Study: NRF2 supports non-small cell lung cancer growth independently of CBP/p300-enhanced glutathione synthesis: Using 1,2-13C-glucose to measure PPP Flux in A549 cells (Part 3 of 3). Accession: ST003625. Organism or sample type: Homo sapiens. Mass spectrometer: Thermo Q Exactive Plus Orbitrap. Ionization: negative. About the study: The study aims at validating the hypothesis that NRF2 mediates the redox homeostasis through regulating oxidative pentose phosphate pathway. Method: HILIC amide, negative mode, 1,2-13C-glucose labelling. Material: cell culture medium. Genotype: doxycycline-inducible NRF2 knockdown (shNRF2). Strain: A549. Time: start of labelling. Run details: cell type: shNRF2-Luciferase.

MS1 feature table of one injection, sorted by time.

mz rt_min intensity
64.005 0.12 3.5e5
79.016 0.12 7.8e4
65.997 0.13 4.5e5
131.035 0.13 1.1e6
92.024 0.13 1.1e6
117.019 0.13 7.7e5
107.035 0.13 6.3e5
118.040 0.13 5.3e5
130.040 0.13 4.7e5
145.051 0.13 3.8e5
122.035 0.13 3.3e5
144.043 0.13 3.0e5
143.035 0.13 2.8e5
157.051 0.13 2.6e5
93.019 0.13 2.5e5
120.056 0.13 2.1e5
134.035 0.13 2.1e5
108.019 0.13 2.0e5
119.024 0.13 1.5e5
170.046 0.13 1.3e5
118.015 0.13 8.5e4
159.030 0.13 8.2e4
135.030 0.13 7.8e4
168.030 0.13 7.1e4
146.035 0.13 6.7e4
105.988 0.14 1.0e6
123.901 0.14 9.5e5
232.975 0.14 7.1e5
85.998 0.14 5.9e5
116.933 0.14 5.7e5
72.992 0.14 4.0e5
179.036 0.14 2.2e5
100.003 0.14 1.9e5
143.990 0.14 1.6e5
112.998 0.14 1.4e5
268.942 0.14 1.2e5
99.005 0.14 1.1e5
136.025 0.14 1.0e5
96.968 0.14 9.2e4
103.955 0.14 7.2e4
339.904 0.14 8.2e5
135.970 0.14 7.3e5
132.867 0.14 4.6e5
257.939 0.14 3.9e5
137.023 0.14 3.8e5
124.001 0.14 2.7e5
134.864 0.14 2.6e5
157.086 0.14 2.3e5
112.039 0.14 2.1e5
95.024 0.14 2.0e5
148.906 0.14 1.8e5
147.945 0.14 1.8e5
135.044 0.14 1.7e5
75.007 0.14 1.7e5
213.055 0.14 1.6e5
178.842 0.14 1.4e5
155.873 0.14 1.3e5
126.055 0.14 1.3e5
259.936 0.14 1.3e5
127.896 0.14 1.3e5
136.039 0.14 1.3e5
138.019 0.14 1.2e5
87.007 0.14 1.1e5
129.018 0.14 1.1e5
103.002 0.14 1.0e5
136.862 0.14 1.0e5
149.944 0.14 9.8e4
94.029 0.14 9.7e4
284.958 0.14 9.6e4
128.010 0.14 9.5e4
369.878 0.14 9.4e4
113.023 0.14 9.3e4
151.038 0.14 9.0e4
155.070 0.14 8.8e4
126.019 0.14 8.7e4
103.039 0.14 8.6e4
169.086 0.14 8.4e4
143.915 0.14 7.5e4
108.044 0.14 7.4e4
68.024 0.14 7.2e4
163.014 0.14 6.4e4
93.033 0.14 6.3e4
119.016 0.15 9.7e5
98.023 0.15 6.4e5
167.877 0.15 3.6e5
370.916 0.15 2.4e5
109.040 0.15 1.8e5
148.969 0.15 1.5e5
110.024 0.15 1.5e5
176.842 0.15 1.2e5
171.873 0.15 1.2e5
137.009 0.15 1.2e5
110.035 0.15 1.2e5
153.030 0.15 9.8e4
113.034 0.15 9.7e4
100.039 0.15 9.4e4
249.844 0.15 9.2e4
249.095 0.15 8.7e4
166.014 0.15 7.8e4
147.962 0.15 7.7e4
122.024 0.15 7.5e4
125.035 0.15 7.0e4
165.030 0.15 6.9e4
178.839 0.15 6.6e4
157.122 0.15 4.3e5
111.019 0.15 1.2e5
137.035 0.15 1.1e5
139.050 0.15 7.3e4
144.066 0.15 6.6e4
125.023 0.15 6.3e4
248.849 0.16 3.9e5
169.877 0.16 3.0e5
71.013 0.16 1.6e5
99.019 0.16 1.6e5
125.899 0.16 1.4e5
139.998 0.16 7.8e4
119.016 0.16 1.1e6
112.014 0.16 1.6e5
248.994 0.16 1.5e5
372.914 0.16 9.2e4
162.939 0.16 9.9e4
156.943 0.16 7.3e4
85.003 0.17 5.2e5
85.028 0.17 1.9e5
129.990 0.17 1.5e5
169.122 0.17 1.3e5
159.914 0.17 7.8e4
157.122 0.17 5.1e5
117.927 0.17 4.8e5
85.998 0.17 1.7e5
142.050 0.17 7.3e4
74.023 0.18 1.1e5
154.050 0.18 6.7e4
125.899 0.18 6.5e4
249.100 0.19 5.1e5
111.008 0.19 1.2e5
248.998 0.19 9.6e4
111.044 0.19 9.1e4
248.944 0.19 8.0e4
285.271 0.19 7.2e4
127.075 0.19 1.2e5
297.957 0.19 7.8e4
86.023 0.20 2.7e5
135.019 0.20 2.5e5
273.891 0.20 7.4e4
158.938 0.20 5.9e5
249.002 0.20 8.7e4
248.941 0.20 8.4e4
294.982 0.20 8.2e4
162.981 0.20 6.8e4
73.028 0.20 1.0e6
135.970 0.20 1.0e6
119.016 0.20 1.0e6
278.000 0.20 2.0e5
96.008 0.20 1.9e5
116.971 0.20 7.7e4
68.013 0.21 1.7e5
114.018 0.21 1.1e5
230.053 0.21 6.9e4
87.044 0.21 8.6e5
63.991 0.21 1.3e5
99.044 0.21 1.1e5
146.907 0.22 1.4e5
305.023 0.22 6.9e4
72.008 0.22 2.6e5
97.039 0.22 1.3e5
135.970 0.23 9.7e5
112.984 0.23 5.9e5
302.055 0.23 1.5e5
113.060 0.23 1.2e5
99.924 0.23 1.1e5
369.097 0.23 9.3e4
604.851 0.23 9.2e4
314.995 0.23 8.2e4
274.979 0.23 6.5e4
140.985 0.23 3.3e5
398.124 0.23 1.1e5
128.034 0.23 1.3e5
70.012 0.23 7.4e4
125.060 0.23 7.3e4
211.134 0.23 6.4e4
127.000 0.24 8.4e5
91.029 0.24 6.3e5
248.846 0.24 5.1e5
71.013 0.25 1.7e5
337.236 0.25 8.0e4
127.050 0.25 1.5e5
205.159 0.25 6.7e4
119.016 0.26 9.8e5
101.060 0.26 9.6e5
116.079 0.26 8.8e4
248.932 0.26 6.6e4
129.091 0.27 6.3e5
248.944 0.27 8.5e4
249.006 0.27 7.7e4
331.032 0.27 6.7e4
313.931 0.27 3.1e5
134.046 0.27 2.7e5
248.952 0.27 1.5e5
119.016 0.28 1.1e6
